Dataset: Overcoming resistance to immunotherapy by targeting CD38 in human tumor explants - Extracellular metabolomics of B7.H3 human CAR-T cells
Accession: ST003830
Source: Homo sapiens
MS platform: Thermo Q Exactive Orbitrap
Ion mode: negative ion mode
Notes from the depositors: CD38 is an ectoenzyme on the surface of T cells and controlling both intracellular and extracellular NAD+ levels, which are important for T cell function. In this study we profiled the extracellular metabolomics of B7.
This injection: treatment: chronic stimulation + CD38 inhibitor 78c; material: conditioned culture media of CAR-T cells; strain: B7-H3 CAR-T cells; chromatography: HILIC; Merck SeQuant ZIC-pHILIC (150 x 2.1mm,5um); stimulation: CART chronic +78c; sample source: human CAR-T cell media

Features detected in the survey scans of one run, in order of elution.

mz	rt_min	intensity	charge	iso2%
223.028	5.40	3.0e5	-	-
167.046	5.40	2.9e5	-	-
122.967	5.40	2.5e5	-	-
188.939	5.40	2.5e5	-	-
185.093	5.42	6.8e5	-	-
188.056	5.42	6.0e5	-	-
347.042	5.42	4.0e5	-	-
247.062	5.42	3.8e5	-	-
210.025	5.42	2.4e5	-	-
360.065	5.44	4.9e5	-	-
302.056	5.46	2.1e6	-	-
216.087	5.46	1.5e6	-	-
111.008	5.46	8.8e5	-	-
250.006	5.46	8.3e5	-	-
130.048	5.46	7.8e5	-	-
448.162	5.46	5.1e5	-	-
190.050	5.46	4.1e5	-	-
218.066	5.46	4.0e5	-	-
89.002	5.46	3.5e5	-	-
385.105	5.46	2.9e5	-	-
278.124	5.48	1.1e6	1	-
183.006	5.48	5.3e5	-	-
130.098	5.48	4.9e5	-	-
327.984	5.48	4.4e5	-	-
237.061	5.48	3.0e5	-	-
299.040	5.48	2.9e5	-	-
184.025	5.48	2.5e5	-	-
327.100	5.48	2.5e5	-	-
130.093	5.49	1.9e6	-	-
328.980	5.49	1.6e6	-	-
89.021	5.49	1.5e6	-	-
302.068	5.49	1.3e6	1	-
130.070	5.49	7.0e5	-	-
158.082	5.49	6.7e5	-	-
130.103	5.49	5.9e5	-	-
150.023	5.49	4.9e5	-	-
155.046	5.49	3.3e5	-	-
301.072	5.49	3.0e5	-	-
507.202	5.49	2.4e5	-	-
298.989	5.51	1.1e6	-	-
154.947	5.51	7.8e5	-	-
136.101	5.51	7.2e5	-	-
194.905	5.51	7.0e5	-	-
243.067	5.51	6.8e5	-	-
225.051	5.51	3.8e5	-	-
289.056	5.51	3.3e5	-	-
215.082	5.51	3.1e5	-	-
256.046	5.51	2.9e5	-	-
323.156	5.51	2.8e5	-	-
321.063	5.51	2.5e5	-	-
131.084	5.53	2.0e6	-	-
172.957	5.53	1.8e6	-	-
103.015	5.53	1.3e6	-	-
88.040	5.53	3.8e5	-	-
317.101	5.53	3.0e5	-	-
263.022	5.55	2.0e6	-	-
170.079	5.55	8.8e5	-	-
139.051	5.55	7.3e5	-	-
324.092	5.55	3.9e5	-	-
329.051	5.55	2.9e5	-	-
291.052	5.55	2.5e5	-	-
283.163	5.57	1.0e6	-	-
224.092	5.57	1.0e6	-	-
258.920	5.57	5.6e5	-	-
156.102	5.57	5.6e5	-	-
304.052	5.57	4.2e5	-	-
89.016	5.57	3.4e5	-	-
289.985	5.57	3.0e5	-	-
327.996	5.57	3.0e5	-	-
84.045	5.57	2.7e5	-	-
244.063	5.59	2.7e6	-	-
130.047	5.59	9.2e5	-	-
198.149	5.59	7.8e5	-	-
89.001	5.59	6.9e5	-	-
219.175	5.59	4.9e5	-	-
236.105	5.59	4.7e5	-	-
463.072	5.59	3.7e5	-	-
238.127	5.59	3.4e5	-	-
180.103	5.59	3.3e5	-	-
357.046	5.59	3.2e5	-	-
685.203	5.59	3.0e5	-	-
351.019	5.59	2.9e5	-	-
125.996	5.61	3.1e5	-	-
197.056	5.61	2.8e5	-	-
228.098	5.61	2.6e5	-	-
154.014	5.61	2.5e5	-	-
333.091	5.63	2.6e6	-	-
89.021	5.63	2.2e6	-	-
107.036	5.63	2.2e6	-	-
106.041	5.63	1.7e6	-	-
217.052	5.63	1.7e6	-	-
135.056	5.63	1.6e6	-	-
353.048	5.63	1.6e6	-	-
123.056	5.63	1.5e6	-	-
218.103	5.63	1.1e6	-	-
390.157	5.63	1.0e6	-	-
109.040	5.63	9.7e5	-	-
178.050	5.63	8.5e5	-	-
192.066	5.63	7.4e5	-	-
289.101	5.63	6.7e5	-	-
232.924	5.63	6.5e5	-	-
118.040	5.63	6.1e5	-	-
202.072	5.63	5.9e5	-	-
157.051	5.63	5.9e5	-	-
231.067	5.63	5.8e5	-	-
274.073	5.63	5.5e5	-	-
169.098	5.63	5.4e5	-	-
196.072	5.63	4.8e5	-	-
389.161	5.63	4.2e5	-	-
200.092	5.63	4.1e5	-	-
259.062	5.63	3.5e5	-	-
216.056	5.63	3.5e5	-	-
226.074	5.63	3.2e5	-	-
135.066	5.63	3.2e5	-	-
225.087	5.63	3.0e5	-	-
165.066	5.63	2.8e5	-	-
223.009	5.63	2.5e5	-	-
166.054	5.65	2.2e6	-	-
165.040	5.65	6.9e5	-	-
255.061	5.65	3.4e5	-	-
269.029	5.65	3.3e5	-	-
156.066	5.65	3.1e5	-	-
139.975	5.65	3.0e5	-	-
74.024	5.65	2.5e5	-	-
233.083	5.67	5.0e5	-	-
174.077	5.67	3.1e5	-	-
242.139	5.67	3.0e5	-	-
220.064	5.67	2.7e5	-	-
201.057	5.69	1.8e6	-	-
310.096	5.70	6.9e5	-	-
200.061	5.70	4.7e5	-	-
116.035	5.70	4.1e5	-	-
187.032	5.72	2.0e6	-	-
222.015	5.72	5.1e5	-	-
187.111	5.72	3.1e5	-	-
122.967	5.72	3.0e5	-	-
89.015	5.74	5.8e5	-	-
187.029	5.76	8.0e5	-	-
89.047	5.76	6.6e5	-	-
89.002	5.78	6.7e5	-	-
186.974	5.78	3.6e5	-	-
172.018	5.78	2.9e5	-	-
186.053	5.80	4.3e5	-	-
107.036	5.82	1.0e6	-	-
132.056	5.82	6.5e5	-	-
106.041	5.82	4.6e5	-	-
110.036	5.82	3.2e5	-	-
113.035	5.82	3.0e5	-	-
125.035	5.82	2.6e5	-	-
187.109	5.84	4.5e5	-	-
187.059	5.84	2.9e5	-	-
89.046	5.86	8.5e5	-	-
128.071	5.88	4.8e5	-	-
176.027	5.88	2.8e5	-	-
261.078	5.90	8.4e5	-	-
256.028	5.90	4.1e5	-	-
188.056	5.90	2.9e5	-	-
409.024	5.90	2.7e5	-	-
229.134	5.92	2.1e6	-	-
390.157	5.92	9.9e5	-	-
246.066	5.92	9.6e5	-	-
130.126	5.92	6.8e5	-	-
261.041	5.92	6.5e5	-	-
277.073	5.92	6.3e5	-	-
89.014	5.92	5.7e5	-	-
267.073	5.92	4.9e5	-	-
187.068	5.92	2.5e5	-	-
314.982	5.92	2.5e5	-	-
166.017	5.92	2.5e5	-	-
89.001	5.93	6.0e5	-	-
170.079	5.93	5.0e5	-	-
154.051	5.93	4.6e5	-	-
130.047	5.95	7.1e5	-	-
272.971	5.95	5.7e5	-	-
130.096	5.95	5.4e5	-	-
130.102	5.95	4.7e5	-	-
89.031	5.95	4.3e5	-	-
201.039	5.95	4.3e5	-	-
198.954	5.95	4.3e5	-	-
351.019	5.95	2.9e5	-	-
233.047	5.95	2.8e5	-	-
88.040	5.95	2.5e5	-	-
145.014	5.97	2.3e6	-	-
269.978	5.97	1.9e6	-	-
403.068	5.97	1.0e6	-	-
348.952	5.97	1.0e6	-	-
130.095	5.97	8.6e5	-	-
130.070	5.97	6.2e5	-	-
289.985	5.97	5.6e5	-	-
336.898	5.97	4.6e5	-	-
199.072	5.97	4.3e5	-	-
230.052	5.97	4.0e5	-	-
301.056	5.97	3.1e5	-	-
402.072	5.97	3.0e5	-	-
372.970	5.97	2.7e5	-	-
245.029	5.99	2.6e6	1	-
366.963	5.99	8.4e5	-	-
294.993	5.99	7.6e5	-	-
211.008	5.99	7.2e5	-	-
169.061	5.99	4.9e5	-	-
